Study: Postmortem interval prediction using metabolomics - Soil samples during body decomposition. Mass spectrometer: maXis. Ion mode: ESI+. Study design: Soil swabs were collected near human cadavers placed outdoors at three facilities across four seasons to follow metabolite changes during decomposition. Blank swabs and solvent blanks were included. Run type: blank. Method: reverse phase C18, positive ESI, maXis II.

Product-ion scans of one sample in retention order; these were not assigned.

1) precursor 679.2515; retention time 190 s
243.1005 / 2.1
337.1033 / 62.3
338.0659 / 4.5
338.1099 / 9.2
339.0896 / 2.1
365.0177 / 2.1
365.1350 / 100.0
366.1416 / 21.9
367.1447 / 6.2

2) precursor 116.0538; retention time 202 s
75.0290 / 19.0
93.0358 / 18.7
116.0528 / 100.0

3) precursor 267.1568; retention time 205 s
167.0058 / 11.9
261.0724 / 19.4
265.2333 / 18.2
267.1530 / 100.0

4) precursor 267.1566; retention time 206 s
105.0329 / 9.4
115.0743 / 4.1
125.0967 / 10.2
173.0839 / 8.9
215.0194 / 8.3
249.1365 / 6.8
250.1437 / 8.7
263.0827 / 3.7
267.1576 / 100.0

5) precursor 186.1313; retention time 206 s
112.9922 / 20.0
124.0835 / 27.1
146.9449 / 16.8
163.1120 / 41.1
169.1315 / 12.9
186.1285 / 100.0

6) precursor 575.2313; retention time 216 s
132.9771 / 5.3
181.9354 / 6.3
233.0307 / 5.2
233.0797 / 12.6
234.0910 / 6.5
245.0609 / 4.5
255.0534 / 4.0
261.1106 / 52.4
262.1110 / 16.2
337.1028 / 98.3
338.0983 / 20.5
339.1159 / 5.7
365.0376 / 6.4
365.1265 / 100.0
366.1378 / 33.7
367.1288 / 3.2
367.9637 / 4.4
374.0285 / 4.5
399.1006 / 4.5
417.0670 / 4.0
419.1477 / 3.9
541.0989 / 4.0

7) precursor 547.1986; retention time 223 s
233.0434 / 2.3
233.0791 / 18.3
234.0854 / 2.9
336.9889 / 2.9
337.1036 / 100.0
338.1029 / 12.9
339.1118 / 3.6

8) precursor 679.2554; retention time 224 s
243.1125 / 2.1
336.9880 / 2.2
337.1034 / 76.8
337.9934 / 2.0
338.1090 / 12.5
339.1030 / 3.1
364.9415 / 2.5
365.1338 / 100.0
366.1386 / 30.1
367.1423 / 3.8

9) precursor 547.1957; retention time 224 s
233.0760 / 10.5
234.0807 / 3.0
337.0066 / 2.2
337.1027 / 100.0
338.1027 / 18.1

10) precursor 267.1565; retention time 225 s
249.1386 / 18.7
267.1546 / 100.0

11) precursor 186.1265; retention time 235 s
88.9423 / 5.2
101.0584 / 11.2
143.9954 / 12.4
162.0025 / 11.7
163.1136 / 100.0
164.1069 / 12.4
167.1023 / 15.7
170.0574 / 11.7
181.0993 / 21.8
181.1268 / 47.0

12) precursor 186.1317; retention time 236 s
101.0575 / 11.9
141.0925 / 8.6
145.1075 / 16.1
159.0547 / 8.4
163.0662 / 2.2
163.1163 / 51.4
167.0961 / 14.1
170.0639 / 7.0
181.1247 / 21.7
186.1308 / 100.0

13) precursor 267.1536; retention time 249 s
184.0949 / 23.9
265.1638 / 26.2
267.1523 / 100.0

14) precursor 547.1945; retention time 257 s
233.0242 / 2.5
233.0769 / 13.7
337.0438 / 5.5
337.1028 / 100.0
338.1040 / 15.2
339.1009 / 6.2

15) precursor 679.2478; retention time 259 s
337.0459 / 4.5
337.1022 / 61.0
338.1040 / 10.2
365.1354 / 100.0
366.0620 / 2.2
366.1365 / 25.6
367.1462 / 3.6

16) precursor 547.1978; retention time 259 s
233.0775 / 11.8
337.1039 / 100.0
338.1060 / 24.2
339.1061 / 4.1

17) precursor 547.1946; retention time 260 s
233.0738 / 10.0
337.0130 / 2.7
337.1054 / 100.0
338.1053 / 20.5
339.1136 / 5.4

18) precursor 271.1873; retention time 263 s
92.0504 / 8.9
143.1102 / 5.7
189.1056 / 9.1
203.0426 / 13.9
211.1908 / 11.7
217.1886 / 10.7
221.0702 / 11.4
229.2143 / 10.7
253.0958 / 2.0
265.0017 / 6.2
271.1892 / 100.0

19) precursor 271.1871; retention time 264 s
105.0347 / 7.2
109.1027 / 7.8
219.0842 / 5.3
225.0995 / 9.0
229.2018 / 7.8
246.9883 / 9.8
247.0756 / 5.8
271.1895 / 100.0

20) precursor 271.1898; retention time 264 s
119.0796 / 11.4
219.1423 / 11.9
233.0819 / 10.7
235.2141 / 7.9
239.1585 / 9.1
271.1904 / 100.0

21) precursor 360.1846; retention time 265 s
105.0277 / 11.0
106.0219 / 3.5
121.1616 / 5.0
142.0233 / 3.3
157.0128 / 6.6
163.0741 / 100.0
164.0237 / 3.7
164.0798 / 13.0
178.1017 / 4.2
242.0986 / 4.0
301.1709 / 5.4
309.0412 / 2.7
339.1781 / 2.7
339.2188 / 4.4
343.1591 / 6.3

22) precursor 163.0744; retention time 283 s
105.0306 / 22.3
139.9771 / 8.7
163.0776 / 100.0

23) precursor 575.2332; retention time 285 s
133.0471 / 5.2
163.0734 / 3.7
233.0794 / 13.5
257.0777 / 5.0
261.0736 / 8.2
261.1069 / 41.4
262.1091 / 5.5
265.1249 / 3.5
289.2042 / 7.4
304.9106 / 3.6
336.9571 / 3.2
337.0506 / 11.2
337.1048 / 74.0
338.1099 / 24.5
339.1106 / 8.6
364.9954 / 4.2
365.1326 / 100.0
366.1399 / 16.3
367.1465 / 5.4
397.1109 / 4.5
514.0440 / 3.3
541.1365 / 5.3

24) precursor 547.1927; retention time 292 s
175.1407 / 2.1
181.0624 / 2.4
233.0751 / 23.2
234.0713 / 3.3
337.0534 / 14.3
337.1018 / 100.0
338.1043 / 16.4
339.1137 / 7.0

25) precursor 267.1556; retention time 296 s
151.0738 / 5.0
190.1165 / 15.4
267.1526 / 100.0

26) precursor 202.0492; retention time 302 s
181.0285 / 100.0

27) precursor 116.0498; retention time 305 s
75.0240 / 36.0
116.0521 / 100.0

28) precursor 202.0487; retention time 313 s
180.9623 / 9.8
202.0490 / 100.0

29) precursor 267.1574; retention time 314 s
82.9472 / 14.7
95.0875 / 20.0
97.1022 / 20.4
137.0932 / 15.5
173.0959 / 18.8
191.0997 / 26.9
208.1069 / 17.6
209.1195 / 21.6
215.0304 / 20.0
223.0771 / 22.4
225.1165 / 23.3
231.0541 / 18.8
231.1424 / 22.0
238.1503 / 21.6
245.0548 / 16.3
245.0944 / 24.5
249.1401 / 18.8
265.1619 / 31.0
267.1557 / 100.0

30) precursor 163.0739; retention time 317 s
105.0332 / 38.5
106.0431 / 17.2
130.0542 / 9.8
163.0730 / 100.0

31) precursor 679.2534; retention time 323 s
337.1021 / 53.3
338.1125 / 15.9
365.0343 / 2.2
365.1341 / 100.0
366.1374 / 26.0
367.1404 / 3.2

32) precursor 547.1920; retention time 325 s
233.0776 / 27.8
234.0898 / 2.1
336.9307 / 2.0
337.0259 / 2.9
337.1054 / 100.0
338.1066 / 21.4
339.1056 / 2.3
340.0876 / 2.3
365.1195 / 2.4

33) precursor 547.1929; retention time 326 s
233.0769 / 14.8
336.9947 / 3.9
337.0445 / 6.4
337.1020 / 100.0
338.1037 / 12.0
339.0269 / 2.4
339.1129 / 6.8

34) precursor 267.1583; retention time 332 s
95.0892 / 18.7
119.0888 / 21.8
152.1161 / 16.6
195.0031 / 16.3
238.9738 / 12.1
249.1666 / 5.1
267.1586 / 100.0

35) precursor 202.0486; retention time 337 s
174.0521 / 17.0
202.0493 / 100.0

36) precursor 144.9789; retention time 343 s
103.9311 / 20.4
103.9502 / 12.8
121.9685 / 78.0
123.9619 / 20.4
131.9458 / 13.7
131.9702 / 16.6
144.9824 / 100.0

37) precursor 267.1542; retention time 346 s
83.0506 / 8.8
123.1223 / 22.4
205.1986 / 12.1
249.1219 / 18.8
249.1464 / 13.2
251.1871 / 15.4
267.1526 / 100.0

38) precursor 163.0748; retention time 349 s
105.0125 / 9.6
105.0392 / 13.1
163.0778 / 100.0

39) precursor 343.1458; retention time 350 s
105.0360 / 10.6
106.0383 / 3.7
149.0642 / 2.6
151.0646 / 2.5
163.0736 / 100.0
164.0801 / 14.6
165.0651 / 2.5
221.1255 / 3.1
274.8915 / 2.5
277.0970 / 2.5
341.0853 / 2.9

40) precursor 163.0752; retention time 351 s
105.0198 / 100.0

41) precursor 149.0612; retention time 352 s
105.0288 / 23.1
106.0384 / 5.6
149.0600 / 100.0

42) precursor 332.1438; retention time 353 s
105.0322 / 6.8
149.0136 / 9.8
149.0591 / 100.0
149.9969 / 6.3
150.0401 / 7.7
150.0713 / 10.0
229.1040 / 6.3
261.0898 / 5.7
263.1016 / 3.6
291.1951 / 3.3
315.1067 / 13.8
316.1129 / 5.3
324.0353 / 5.6

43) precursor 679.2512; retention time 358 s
337.1050 / 63.8
338.1110 / 10.4
365.0384 / 3.7
365.1352 / 100.0
366.1395 / 27.5
367.1238 / 3.1

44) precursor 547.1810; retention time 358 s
231.0493 / 2.8
233.0781 / 12.2
234.0802 / 2.1
235.0819 / 2.4
240.2010 / 2.4
326.9012 / 2.1
336.9870 / 2.8
337.1049 / 100.0
337.1724 / 2.1
338.1060 / 26.9
339.1213 / 2.3
341.1984 / 2.4
525.0369 / 2.1

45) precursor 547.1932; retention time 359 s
233.0753 / 16.0
262.1133 / 2.6
337.0008 / 3.5
337.1052 / 100.0
338.1041 / 20.5
339.1097 / 5.9
366.1470 / 2.6

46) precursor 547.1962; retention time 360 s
233.0450 / 3.3
233.0750 / 25.8
234.0716 / 2.6
258.8830 / 3.1
337.1063 / 100.0
338.0366 / 2.4
338.0836 / 16.8
339.0269 / 2.7
339.1003 / 3.1
365.1242 / 3.3
486.0549 / 2.0
506.3116 / 2.2

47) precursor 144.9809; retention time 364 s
121.9628 / 81.5
144.9835 / 100.0

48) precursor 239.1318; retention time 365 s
100.0899 / 10.8
105.0261 / 11.3
117.0651 / 8.5
117.0791 / 21.6
117.0957 / 10.3
123.0446 / 11.6
163.0512 / 22.4
163.0768 / 100.0
164.0759 / 11.6
177.1587 / 11.1
221.1140 / 10.8
222.0836 / 13.8
239.1284 / 11.8

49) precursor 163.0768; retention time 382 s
88.5675 / 12.3
105.0367 / 17.8
105.2978 / 6.4
163.0730 / 100.0

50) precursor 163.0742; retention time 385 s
105.0343 / 31.1
163.0746 / 100.0

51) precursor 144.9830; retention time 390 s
103.9496 / 10.9
121.9694 / 83.1
122.9683 / 13.9
131.9530 / 21.2
144.9808 / 100.0

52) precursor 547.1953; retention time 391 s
233.0426 / 2.6
233.0830 / 16.5
234.0844 / 4.4
336.1907 / 2.1
336.9703 / 2.3
337.0351 / 5.6
337.1075 / 100.0
338.1126 / 29.8
339.1118 / 4.6
342.9949 / 2.8
358.2060 / 2.3
526.0010 / 2.1

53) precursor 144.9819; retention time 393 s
85.0436 / 6.5
103.9559 / 9.6
121.9574 / 11.7
122.9610 / 15.4
144.9783 / 100.0

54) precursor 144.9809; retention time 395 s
121.9649 / 51.7
122.0190 / 14.1
123.9328 / 12.2
123.9651 / 15.6
137.9250 / 18.7
144.9841 / 100.0

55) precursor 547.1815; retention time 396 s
205.0892 / 2.4
233.0175 / 3.3
233.0428 / 2.5
233.0777 / 17.5
337.0130 / 4.1
337.1024 / 100.0
338.0916 / 8.1
338.1143 / 14.5
339.0693 / 2.4
339.1148 / 5.3
545.0950 / 2.1

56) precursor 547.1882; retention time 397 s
190.9751 / 2.9
233.0705 / 11.3
234.0842 / 3.3
235.0850 / 2.3
261.0969 / 2.3
336.9854 / 4.8
337.1050 / 100.0
338.1049 / 10.6
397.0728 / 2.4
478.9304 / 2.1
542.8038 / 2.6

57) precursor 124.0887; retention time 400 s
123.0475 / 4.6
123.9654 / 20.4
124.0291 / 12.7
124.0857 / 100.0

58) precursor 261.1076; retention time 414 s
260.0922 / 2.3
261.0014 / 5.5
261.0634 / 12.5
261.1095 / 100.0

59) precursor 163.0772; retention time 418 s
105.0149 / 20.4
105.0348 / 15.9
163.0775 / 100.0

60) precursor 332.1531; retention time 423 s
149.0639 / 100.0
150.0478 / 3.7
190.0978 / 10.0
239.1467 / 8.3
295.1853 / 9.0
315.1200 / 12.6

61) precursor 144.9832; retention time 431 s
103.9543 / 10.4
121.9676 / 40.7
132.9711 / 7.3
144.9795 / 100.0

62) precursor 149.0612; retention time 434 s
91.9316 / 4.4
105.0367 / 2.1
149.0601 / 100.0

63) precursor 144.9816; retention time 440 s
121.9490 / 56.8
121.9678 / 100.0
123.9694 / 42.6
131.9576 / 24.5
